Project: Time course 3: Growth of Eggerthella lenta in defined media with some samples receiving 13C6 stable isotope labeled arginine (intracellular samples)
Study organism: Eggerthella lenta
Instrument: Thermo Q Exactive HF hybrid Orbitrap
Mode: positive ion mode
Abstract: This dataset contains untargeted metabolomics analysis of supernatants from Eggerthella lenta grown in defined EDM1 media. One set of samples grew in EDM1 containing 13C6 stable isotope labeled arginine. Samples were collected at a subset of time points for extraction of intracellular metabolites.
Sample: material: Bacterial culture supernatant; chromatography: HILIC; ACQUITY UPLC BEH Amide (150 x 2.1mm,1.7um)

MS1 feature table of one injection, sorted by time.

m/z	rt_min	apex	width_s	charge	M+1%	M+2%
160.0311	5.22	3.2e4	13	-	-	-
146.9877	5.23	3.1e4	3	-	-	-
214.0307	5.24	3.3e5	17	-	-	-
61.0480	5.24	3.3e4	14	-	-	-
214.0603	5.24	1.2e5	4	-	-	-
214.1355	5.24	5.8e4	9	-	-	-
196.1443	5.24	4.8e4	5	-	-	-
73.0649	5.25	3.3e5	47	-	-	-
214.1507	5.26	1.8e5	6	-	-	-
83.0605	5.26	1.5e5	80	-	-	-
101.0962	5.26	8.7e4	12	-	-	-
628.3834	5.26	3.3e4	5	-	-	-
174.1130	5.26	2.9e4	9	-	-	-
99.0138	5.27	1.3e5	4	-	-	-
143.1180	5.27	5.5e4	17	-	-	-
153.1024	5.27	3.0e4	4	-	-	-
198.1768	5.29	2.3e5	3	-	-	-
214.0570	5.29	1.1e5	14	-	-	-
214.1189	5.29	9.4e4	5	-	-	-
209.9459	5.29	7.1e4	90	-	-	-
122.9641	5.29	6.2e4	26	-	-	-
213.2071	5.30	7.2e4	5	-	-	-
197.1683	5.30	9.6e4	11	-	-	-
208.1699	5.30	5.3e4	28	-	-	-
149.0235	5.30	3.2e4	16	-	-	-
336.3114	5.30	3.1e4	8	-	-	-
148.0972	5.31	1.4e5	6	-	-	-
145.0974	5.31	9.8e4	57	-	-	-
214.1225	5.31	7.7e4	8	-	-	-
215.1088	5.31	5.4e4	3	-	-	-
64.0160	5.31	3.5e4	9	-	-	-
130.0864	5.32	2.3e5	81	-	-	-
93.0739	5.32	8.1e4	39	-	-	-
562.3438	5.32	7.8e4	12	-	-	-
106.0499	5.32	4.8e4	5	-	-	-
115.0948	5.32	3.7e4	10	-	-	-
214.0672	5.33	2.1e5	5	-	-	-
96.9612	5.33	9.3e4	18	-	-	-
196.1871	5.33	6.5e4	12	-	-	-
196.1502	5.33	5.4e4	5	-	-	-
141.1025	5.33	5.3e4	24	-	-	-
111.9845	5.33	4.7e4	8	-	-	-
437.7964	5.33	3.8e4	5	-	-	-
162.0090	5.33	3.8e4	17	-	-	-
176.1439	5.33	3.7e4	6	-	-	-
196.1439	5.33	3.6e4	9	-	-	-
225.2051	5.33	3.4e4	11	-	-	-
119.0714	5.33	3.2e4	18	-	-	-
354.7693	5.33	3.0e4	4	-	-	-
90.0551	5.34	3.8e5	48	-	-	-
130.0501	5.34	1.0e5	47	-	-	-
196.2205	5.34	7.3e4	38	-	-	-
213.9756	5.34	5.5e4	41	-	-	-
93.0404	5.34	3.5e4	14	-	-	-
244.8669	5.34	3.4e4	3	-	-	-
196.9434	5.34	3.4e4	5	-	-	-
215.1503	5.34	3.4e4	9	-	-	-
363.7897	5.34	2.9e4	13	-	-	-
242.2222	5.34	2.9e4	3	-	-	-
131.1181	5.35	3.5e5	71	-	-	-
143.9593	5.35	3.5e5	16	-	-	-
144.9889	5.35	8.4e4	11	-	-	-
76.0394	5.35	6.4e4	32	-	-	-
106.0501	5.35	5.8e4	8	-	-	-
432.8229	5.35	5.0e4	14	-	-	-
173.1285	5.35	4.6e4	14	-	-	-
80.0496	5.35	4.4e4	23	-	-	-
213.9680	5.35	4.2e4	5	-	-	-
179.0642	5.35	3.1e4	11	-	-	-
159.1130	5.36	3.5e5	57	-	-	-
143.0817	5.36	2.0e5	90	-	-	-
214.9718	5.36	1.5e5	17	-	-	-
213.2132	5.36	1.5e5	17	-	-	-
215.1051	5.36	1.1e5	16	-	-	-
182.9761	5.36	1.0e5	9	-	-	-
198.1961	5.36	9.0e4	6	-	-	-
230.2476	5.36	4.3e4	5	-	-	-
142.0005	5.36	4.2e4	20	-	-	-
101.0711	5.36	3.8e4	21	-	-	-
254.2233	5.38	6.7e4	89	-	-	-
198.1600	5.38	6.4e4	27	-	-	-
228.2321	5.38	5.7e4	62	-	-	-
140.9667	5.38	4.0e4	5	-	-	-
214.0341	5.38	3.0e5	3	-	-	-
218.0912	5.38	5.6e4	36	-	-	-
104.9591	5.38	3.5e4	13	-	-	-
116.9519	5.38	3.2e4	5	-	-	-
214.9773	5.39	1.1e5	12	-	-	-
213.2078	5.39	1.1e5	4	-	-	-
155.1181	5.39	8.3e4	70	-	-	-
628.3832	5.39	4.4e4	6	-	-	-
158.0813	5.40	3.0e4	19	-	-	-
210.1849	5.41	4.7e4	24	-	-	-
165.1391	5.41	4.0e4	13	-	-	-
313.9294	5.41	3.3e4	6	-	-	-
196.1616	5.42	2.3e5	27	-	-	-
196.1804	5.42	2.1e5	37	-	-	-
214.1261	5.42	8.4e4	8	-	-	-
144.9889	5.42	8.3e4	19	-	-	-
198.1958	5.42	8.2e4	12	-	-	-
195.1233	5.42	7.8e4	11	-	-	-
196.2184	5.42	5.0e4	5	-	-	-
170.1176	5.42	4.6e4	33	-	-	-
146.0603	5.42	3.2e4	10	-	-	-
181.1701	5.42	3.1e4	4	-	-	-
188.1069	5.42	3.1e4	8	-	-	-
155.0817	5.42	2.9e4	11	-	-	-
224.2008	5.43	2.4e5	338	-	-	-
142.0040	5.43	1.9e5	113	-	-	-
85.1323	5.43	1.5e5	5	-	-	-
141.9527	5.43	1.3e5	11	-	-	-
127.0728	5.43	1.0e5	4	-	-	-
314.8501	5.43	1.0e5	32	-	-	-
197.1685	5.43	8.9e4	6	-	-	-
152.0475	5.43	8.8e4	80	-	-	-
144.9769	5.43	7.3e4	5	-	-	-
241.2283	5.43	4.8e4	7	-	-	-
437.7966	5.43	4.1e4	9	-	-	-
435.8197	5.43	3.9e4	11	-	-	-
178.1596	5.43	3.8e4	8	-	-	-
237.2321	5.43	3.6e4	8	-	-	-
133.0975	5.43	3.5e4	8	-	-	-
316.7974	5.43	3.3e4	5	-	-	-
320.8840	5.43	2.9e4	2	-	-	-
214.0533	5.44	6.2e4	5	-	-	-
127.0868	5.44	5.9e4	20	-	-	-
214.0410	5.44	4.4e4	7	-	-	-
193.1696	5.44	4.0e4	11	-	-	-
132.1215	5.44	3.4e4	5	-	-	-
518.3174	5.44	3.0e4	6	-	-	-
157.0196	5.45	3.1e4	8	-	-	-
214.0315	5.46	3.2e5	12	1	11	-
214.0502	5.46	7.5e4	5	-	-	-
74.0847	5.46	5.4e4	23	-	-	-
111.0554	5.46	4.6e4	23	-	-	-
141.9278	5.46	4.2e4	16	-	-	-
159.9733	5.46	4.1e4	16	-	-	-
197.0019	5.46	3.5e4	5	-	-	-
76.0758	5.47	6.9e4	6	-	-	-
214.1335	5.47	5.7e4	6	-	-	-
200.0740	5.47	4.9e4	4	-	-	-
650.3965	5.47	4.2e4	11	-	-	-
140.9666	5.47	4.2e4	6	-	-	-
144.1385	5.47	3.7e4	37	-	-	-
126.0551	5.47	3.5e4	18	-	-	-
300.2023	5.47	3.3e4	5	-	-	-
100.5101	5.47	3.3e4	8	-	-	-
88.0216	5.47	3.2e4	12	-	-	-
95.0605	5.47	2.9e4	11	-	-	-
233.1219	5.48	7.5e4	19	-	-	-
209.0923	5.48	6.7e4	32	-	-	-
78.0423	5.48	5.7e4	18	-	-	-
184.1337	5.48	3.3e4	25	-	-	-
99.9481	5.48	3.2e4	5	-	-	-
104.1071	5.49	1.2e5	5	-	-	-
196.1525	5.49	6.6e4	5	-	-	-
584.3572	5.49	5.6e4	9	-	-	-
61.0480	5.49	3.4e4	7	-	-	-
354.7693	5.49	3.3e4	2	-	-	-
214.1510	5.50	1.8e5	5	-	-	-
91.0544	5.50	6.8e4	11	-	-	-
206.0669	5.50	4.5e4	13	-	-	-
162.0091	5.50	3.1e4	3	-	-	-
215.1052	5.51	1.0e5	5	-	-	-
196.1197	5.51	7.0e4	9	-	-	-
103.0544	5.51	6.1e4	4	-	-	-
176.1440	5.51	3.3e4	8	-	-	-
146.0813	5.52	1.1e5	99	-	-	-
197.1681	5.52	7.7e4	5	-	-	-
110.0602	5.52	5.5e4	5	-	-	-
87.0442	5.52	3.7e4	24	-	-	-
462.1468	5.52	3.7e4	13	-	-	-
64.0160	5.52	3.3e4	21	-	-	-
540.8328	5.52	3.3e4	7	-	-	-
91.0417	5.52	3.2e4	33	-	-	-
60.0577	5.53	1.2e5	27	-	-	-
99.0137	5.53	8.5e4	5	-	-	-
160.1164	5.53	3.8e4	24	-	-	-
218.0844	5.53	3.7e4	5	-	-	-
195.3989	5.53	3.4e4	2	-	-	-
112.9670	5.53	3.4e4	4	-	-	-
179.0644	5.53	3.1e4	13	-	-	-
276.8975	5.53	3.0e4	7	-	-	-
214.0468	5.54	5.5e4	4	-	-	-
233.1220	5.54	5.5e4	7	-	-	-
246.2428	5.54	3.8e4	5	-	-	-
149.0235	5.54	3.1e4	7	-	-	-
606.3703	5.55	5.7e4	22	-	-	-
357.8242	5.55	4.4e4	5	-	-	-
227.2196	5.55	4.3e4	15	-	-	-
184.1447	5.55	4.2e4	11	-	-	-
195.1858	5.55	3.5e4	9	-	-	-
304.8921	5.55	2.9e4	17	-	-	-
198.1770	5.56	2.8e5	18	-	-	-
196.1561	5.56	9.3e4	15	-	-	-
214.1225	5.56	8.7e4	19	-	-	-
392.2467	5.56	6.5e4	33	-	-	-
173.1284	5.56	4.3e4	41	-	-	-
93.0404	5.56	3.5e4	5	-	-	-
117.9798	5.56	3.1e4	6	-	-	-
